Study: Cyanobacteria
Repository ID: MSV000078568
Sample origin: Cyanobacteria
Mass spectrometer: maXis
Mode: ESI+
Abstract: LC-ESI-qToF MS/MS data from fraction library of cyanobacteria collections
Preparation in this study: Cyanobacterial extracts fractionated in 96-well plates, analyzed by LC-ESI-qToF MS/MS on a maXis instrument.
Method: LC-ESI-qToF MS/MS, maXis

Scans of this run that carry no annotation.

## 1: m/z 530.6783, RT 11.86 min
(158.969, 0.139)  (200.952, 0.157)  (209.918, 0.116)  (226.950, 1.000)  (294.943, 0.137)  (302.238, 0.134)  (329.206, 0.137)  (330.120, 0.148)  (336.931, 0.128)  (352.805, 0.116)
(362.939, 0.163)  (487.316, 0.145)  (528.380, 0.137)  (528.549, 0.198)

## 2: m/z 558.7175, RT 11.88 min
(158.971, 0.245)  (160.110, 0.240)  (216.922, 0.335)  (226.951, 1.000)  (272.291, 0.270)  (294.944, 0.360)  (352.890, 0.475)  (420.885, 0.470)  (430.923, 0.270)  (437.304, 0.265)
(488.900, 0.240)  (555.342, 0.555)  (555.701, 0.305)  (556.858, 0.230)

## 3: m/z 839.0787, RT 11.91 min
(146.117, 0.082)  (158.962, 0.149)  (226.950, 1.000)  (227.953, 0.092)  (362.922, 0.149)  (430.915, 0.230)  (498.900, 0.219)  (566.888, 0.197)  (567.887, 0.094)  (634.875, 0.109)
(702.866, 0.266)  (704.863, 0.109)  (770.846, 0.107)  (787.229, 0.074)

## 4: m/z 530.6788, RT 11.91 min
(158.964, 0.224)  (226.951, 1.000)  (227.945, 0.214)  (292.707, 0.224)  (367.803, 0.199)  (395.714, 0.204)  (431.055, 0.254)  (453.378, 0.209)  (460.153, 0.239)  (463.213, 0.418)
(473.788, 0.209)  (492.521, 0.219)  (495.347, 0.264)  (528.550, 0.378)

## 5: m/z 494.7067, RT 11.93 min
(140.958, 0.061)  (146.117, 0.056)  (158.962, 0.128)  (226.951, 1.000)  (237.143, 0.058)  (242.248, 0.072)  (267.808, 0.054)  (362.924, 0.178)  (373.219, 0.066)  (425.140, 0.073)
(492.533, 0.079)  (492.675, 0.063)  (492.814, 0.066)  (493.007, 0.053)

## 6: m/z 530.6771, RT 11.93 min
(131.076, 0.169)  (158.964, 0.283)  (193.188, 0.189)  (226.951, 1.000)  (277.146, 0.197)  (294.951, 0.213)  (351.968, 0.173)  (362.922, 0.177)  (377.208, 0.169)  (430.916, 0.244)
(479.348, 0.209)  (498.910, 0.240)  (528.539, 0.256)  (528.818, 0.165)

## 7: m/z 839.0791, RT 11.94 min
(158.963, 0.151)  (226.951, 1.000)  (294.942, 0.130)  (362.923, 0.142)  (430.912, 0.158)  (498.904, 0.159)  (566.888, 0.301)  (634.875, 0.092)  (681.766, 0.061)  (702.856, 0.217)
(703.869, 0.064)  (704.873, 0.063)  (772.846, 0.074)  (775.527, 0.128)

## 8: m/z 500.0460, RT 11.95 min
(61.062, 0.058)  (158.965, 0.300)  (218.177, 0.065)  (226.951, 1.000)  (227.959, 0.075)  (228.950, 0.105)  (244.237, 0.054)  (247.181, 0.056)  (284.808, 0.064)  (362.924, 0.212)
(371.176, 0.058)  (430.924, 0.094)  (497.573, 0.068)  (498.301, 0.058)

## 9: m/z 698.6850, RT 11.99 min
(158.963, 0.348)  (226.950, 1.000)  (311.291, 0.094)  (354.895, 0.091)  (362.921, 0.234)  (390.238, 0.087)  (430.912, 0.457)  (431.926, 0.136)  (476.376, 0.094)  (498.897, 0.250)
(566.887, 0.493)  (634.872, 0.123)  (655.881, 0.076)  (669.975, 0.080)

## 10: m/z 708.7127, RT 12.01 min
(226.947, 0.208)  (362.929, 0.166)  (431.332, 0.112)  (439.206, 0.121)  (495.265, 1.000)  (496.266, 0.320)  (497.279, 0.162)  (551.328, 0.455)  (552.328, 0.274)  (607.390, 0.289)
(663.455, 0.555)  (664.447, 0.160)  (665.450, 0.119)  (705.566, 0.114)

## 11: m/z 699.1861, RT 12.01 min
(158.961, 0.171)  (226.950, 1.000)  (228.969, 0.103)  (237.750, 0.061)  (287.194, 0.062)  (289.102, 0.069)  (362.929, 0.336)  (430.915, 0.496)  (474.252, 0.075)  (498.899, 0.117)
(566.888, 0.406)  (567.896, 0.091)  (632.429, 0.065)  (634.877, 0.207)

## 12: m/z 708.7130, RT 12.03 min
(363.170, 0.061)  (383.144, 0.098)  (439.199, 0.287)  (440.208, 0.094)  (495.266, 1.000)  (496.270, 0.259)  (497.268, 0.084)  (551.328, 0.541)  (552.331, 0.226)  (553.339, 0.056)
(607.396, 0.141)  (663.454, 0.726)  (664.457, 0.305)  (665.466, 0.065)

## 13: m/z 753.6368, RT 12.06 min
(94.064, 0.111)  (226.949, 0.132)  (327.284, 0.072)  (419.756, 0.072)  (685.435, 1.000)  (685.528, 0.077)  (686.441, 0.447)  (687.435, 0.176)  (709.381, 0.360)  (710.386, 0.183)
(711.378, 0.439)  (712.386, 0.089)  (713.391, 0.072)  (750.412, 0.103)

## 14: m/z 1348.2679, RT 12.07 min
(226.951, 0.331)  (362.933, 0.132)  (430.918, 0.057)  (550.539, 0.057)  (566.879, 0.068)  (635.893, 0.062)  (662.273, 0.055)  (685.435, 1.000)  (686.439, 0.419)  (687.436, 0.125)
(764.878, 0.060)  (878.381, 0.059)  (1017.187, 0.059)  (1304.658, 0.058)

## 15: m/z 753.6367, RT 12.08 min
(158.963, 0.101)  (226.949, 0.117)  (271.945, 0.085)  (331.097, 0.068)  (362.926, 0.071)  (685.435, 1.000)  (686.441, 0.590)  (687.448, 0.143)  (709.379, 0.298)  (710.384, 0.225)
(711.377, 0.476)  (712.386, 0.181)  (713.376, 0.102)  (713.417, 0.134)

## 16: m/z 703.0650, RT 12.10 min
(158.964, 0.169)  (226.951, 1.000)  (294.937, 0.074)  (362.925, 0.630)  (363.930, 0.096)  (430.915, 0.838)  (495.266, 0.178)  (498.901, 0.260)  (551.326, 0.148)  (566.889, 0.344)
(634.884, 0.100)  (663.455, 0.467)  (700.000, 0.094)  (701.411, 0.394)

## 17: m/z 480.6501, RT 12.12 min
(102.088, 0.426)  (144.843, 0.436)  (167.003, 0.383)  (226.949, 0.755)  (226.976, 0.436)  (229.233, 0.426)  (256.264, 1.000)  (259.286, 0.436)  (371.165, 0.468)  (385.231, 0.394)
(438.074, 0.426)  (439.149, 0.489)  (478.391, 0.394)  (478.534, 0.692)

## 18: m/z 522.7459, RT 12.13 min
(208.889, 0.165)  (226.864, 0.179)  (270.312, 1.000)  (271.315, 0.165)  (286.313, 0.165)  (309.247, 0.162)  (317.901, 0.158)  (320.866, 0.279)  (343.134, 0.175)  (404.369, 0.168)
(480.510, 0.279)  (481.506, 0.370)  (519.826, 0.152)  (520.577, 0.243)

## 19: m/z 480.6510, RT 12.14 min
(256.262, 1.000)  (276.950, 0.494)  (278.190, 0.662)  (291.114, 0.571)  (299.892, 0.455)  (354.360, 0.468)  (371.171, 0.507)  (387.334, 0.507)  (441.289, 0.481)  (478.519, 0.455)

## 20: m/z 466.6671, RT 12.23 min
(158.964, 0.463)  (226.950, 0.437)  (227.958, 0.216)  (242.284, 1.000)  (243.282, 0.400)  (271.331, 0.263)  (365.879, 0.242)  (376.707, 0.221)  (379.001, 0.253)  (384.229, 0.216)
(390.091, 0.221)  (400.320, 0.247)  (425.443, 0.268)  (464.274, 0.253)

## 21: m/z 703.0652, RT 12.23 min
(158.964, 0.351)  (226.953, 0.733)  (227.953, 0.109)  (294.938, 0.071)  (362.925, 0.489)  (363.929, 0.075)  (430.915, 1.000)  (431.919, 0.094)  (432.916, 0.069)  (495.265, 0.088)
(498.906, 0.093)  (566.892, 0.344)  (663.452, 0.127)  (701.396, 0.106)

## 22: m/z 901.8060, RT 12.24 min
(158.963, 0.164)  (226.953, 1.000)  (322.225, 0.137)  (362.925, 0.638)  (430.916, 0.402)  (498.904, 0.178)  (505.328, 0.123)  (520.235, 0.273)  (567.885, 0.121)  (634.882, 0.434)
(686.433, 0.119)  (702.864, 0.234)  (770.855, 0.220)  (897.781, 0.123)

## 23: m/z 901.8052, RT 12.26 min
(226.951, 1.000)  (243.948, 0.088)  (362.924, 0.338)  (430.907, 0.218)  (498.898, 0.153)  (566.898, 0.205)  (567.888, 0.156)  (604.277, 0.114)  (623.279, 0.098)  (634.881, 0.243)
(702.867, 0.227)  (770.853, 0.166)  (838.841, 0.116)  (899.726, 0.088)

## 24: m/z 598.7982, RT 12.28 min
(158.961, 0.233)  (226.951, 1.000)  (268.298, 0.223)  (294.939, 0.218)  (296.333, 0.441)  (340.358, 0.181)  (362.926, 0.297)  (427.810, 0.287)  (498.889, 0.173)  (506.567, 0.349)
(507.570, 0.173)  (507.584, 0.205)  (558.554, 0.245)  (596.634, 0.178)

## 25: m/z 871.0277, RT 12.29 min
(226.951, 1.000)  (228.965, 0.096)  (294.938, 0.130)  (354.924, 0.082)  (430.913, 0.241)  (460.439, 0.082)  (498.903, 0.196)  (566.891, 0.193)  (634.872, 0.126)  (664.466, 0.090)
(736.870, 0.087)  (838.932, 0.088)  (867.554, 0.131)  (868.676, 0.102)

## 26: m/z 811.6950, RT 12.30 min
(146.116, 1.000)  (147.120, 0.115)  (150.122, 0.124)  (329.022, 0.100)  (359.221, 0.080)  (362.927, 0.086)  (430.909, 0.080)  (513.341, 0.084)  (555.218, 0.125)  (556.222, 0.111)
(583.264, 0.102)  (584.257, 0.197)  (590.694, 0.080)  (809.636, 0.109)

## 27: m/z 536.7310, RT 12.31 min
(200.954, 1.000)  (237.010, 0.552)  (281.289, 0.552)  (298.295, 0.609)  (318.793, 0.620)  (336.922, 0.632)  (426.941, 0.540)  (451.781, 0.655)  (454.785, 0.540)  (469.931, 0.552)
(471.803, 0.552)  (520.559, 0.575)  (533.306, 0.563)  (534.485, 0.632)

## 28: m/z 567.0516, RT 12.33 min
(147.932, 0.108)  (158.963, 1.000)  (184.882, 0.108)  (226.951, 0.953)  (282.323, 0.112)  (283.278, 0.131)  (294.937, 0.497)  (362.928, 0.677)  (363.002, 0.110)  (430.914, 0.824)
(431.915, 0.174)  (498.899, 0.146)  (522.563, 0.185)  (534.346, 0.114)

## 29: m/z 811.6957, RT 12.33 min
(120.119, 0.196)  (146.118, 1.000)  (147.121, 0.560)  (226.952, 0.896)  (270.989, 0.324)  (291.183, 0.200)  (430.924, 0.280)  (555.221, 0.532)  (556.226, 0.208)  (557.230, 0.272)
(583.251, 0.320)  (584.254, 0.368)  (809.555, 0.200)  (809.642, 0.248)

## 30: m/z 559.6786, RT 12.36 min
(208.945, 0.301)  (218.948, 0.342)  (226.950, 1.000)  (241.007, 0.301)  (282.295, 0.260)  (289.898, 0.253)  (329.860, 0.377)  (353.920, 0.267)  (357.152, 0.301)  (462.726, 0.267)
(491.418, 0.260)  (527.844, 0.342)  (528.311, 0.267)  (551.909, 0.411)

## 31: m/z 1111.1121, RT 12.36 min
(158.964, 0.179)  (158.991, 0.114)  (226.952, 1.000)  (242.920, 0.164)  (362.928, 0.274)  (430.914, 0.558)  (498.902, 0.168)  (702.865, 0.127)  (770.860, 0.269)  (838.859, 0.121)
(906.826, 0.155)  (974.827, 0.371)  (976.445, 0.127)  (1042.822, 0.149)

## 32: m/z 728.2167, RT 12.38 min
(179.940, 0.032)  (226.950, 0.072)  (684.308, 0.031)  (685.435, 1.000)  (686.437, 0.698)  (687.443, 0.181)  (688.450, 0.039)  (689.450, 0.034)

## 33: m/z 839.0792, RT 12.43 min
(158.962, 0.257)  (226.950, 1.000)  (357.161, 0.059)  (362.924, 0.210)  (430.919, 0.210)  (431.920, 0.092)  (498.898, 0.136)  (566.885, 0.201)  (567.888, 0.074)  (634.877, 0.217)
(685.425, 0.063)  (702.867, 0.248)  (703.862, 0.061)  (770.862, 0.086)

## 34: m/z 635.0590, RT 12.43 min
(90.977, 0.083)  (158.964, 0.623)  (226.952, 1.000)  (243.944, 0.068)  (272.199, 0.080)  (349.743, 0.077)  (362.926, 0.662)  (430.914, 0.414)  (432.917, 0.074)  (498.904, 0.145)
(566.888, 0.078)  (631.504, 0.113)  (633.428, 0.129)  (633.513, 0.085)

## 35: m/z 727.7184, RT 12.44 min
(226.956, 0.054)  (365.129, 0.033)  (494.019, 0.032)  (503.539, 0.031)  (684.550, 0.033)  (685.440, 1.000)  (686.441, 0.438)  (687.439, 0.127)  (688.077, 0.037)  (688.452, 0.044)
(725.520, 0.034)

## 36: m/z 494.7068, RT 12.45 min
(158.963, 0.238)  (191.034, 0.068)  (226.951, 1.000)  (242.279, 0.063)  (254.282, 0.061)  (294.933, 0.130)  (359.371, 0.065)  (362.924, 0.212)  (403.310, 0.067)  (430.911, 0.130)
(434.145, 0.072)  (437.019, 0.073)  (480.485, 0.068)  (492.549, 0.065)

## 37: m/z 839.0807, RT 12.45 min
(158.964, 0.156)  (226.950, 1.000)  (227.951, 0.132)  (230.926, 0.078)  (294.933, 0.099)  (362.927, 0.163)  (363.930, 0.074)  (430.914, 0.277)  (498.894, 0.089)  (566.888, 0.398)
(584.253, 0.078)  (634.882, 0.154)  (702.861, 0.219)  (770.849, 0.073)

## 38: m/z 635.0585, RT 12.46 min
(158.963, 0.254)  (177.164, 0.067)  (226.950, 1.000)  (268.902, 0.066)  (273.908, 0.058)  (294.942, 0.106)  (362.925, 0.560)  (430.915, 0.439)  (431.922, 0.090)  (498.901, 0.056)
(566.892, 0.090)  (632.494, 0.072)  (633.430, 0.057)  (633.517, 0.135)

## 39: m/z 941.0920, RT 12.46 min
(226.948, 1.000)  (227.963, 0.129)  (362.925, 0.136)  (430.911, 0.282)  (498.891, 0.123)  (634.881, 0.297)  (659.278, 0.170)  (660.289, 0.123)  (770.856, 0.218)  (811.457, 0.134)
(850.861, 0.106)  (901.540, 0.175)  (906.830, 0.108)  (937.560, 0.121)

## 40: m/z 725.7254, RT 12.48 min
(144.934, 0.069)  (158.962, 0.083)  (226.950, 0.135)  (252.874, 0.087)  (362.921, 0.065)  (430.914, 0.064)  (469.278, 0.122)  (497.310, 0.074)  (498.310, 0.094)  (592.988, 0.063)
(657.625, 0.071)  (685.437, 1.000)  (686.438, 0.563)  (687.445, 0.086)

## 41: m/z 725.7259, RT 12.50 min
(227.959, 0.065)  (252.875, 0.117)  (285.242, 0.083)  (362.927, 0.092)  (420.881, 0.113)  (422.880, 0.087)  (469.277, 0.136)  (470.278, 0.077)  (497.307, 0.114)  (498.308, 0.136)
(685.432, 1.000)  (686.438, 0.511)  (686.514, 0.068)  (723.475, 0.088)
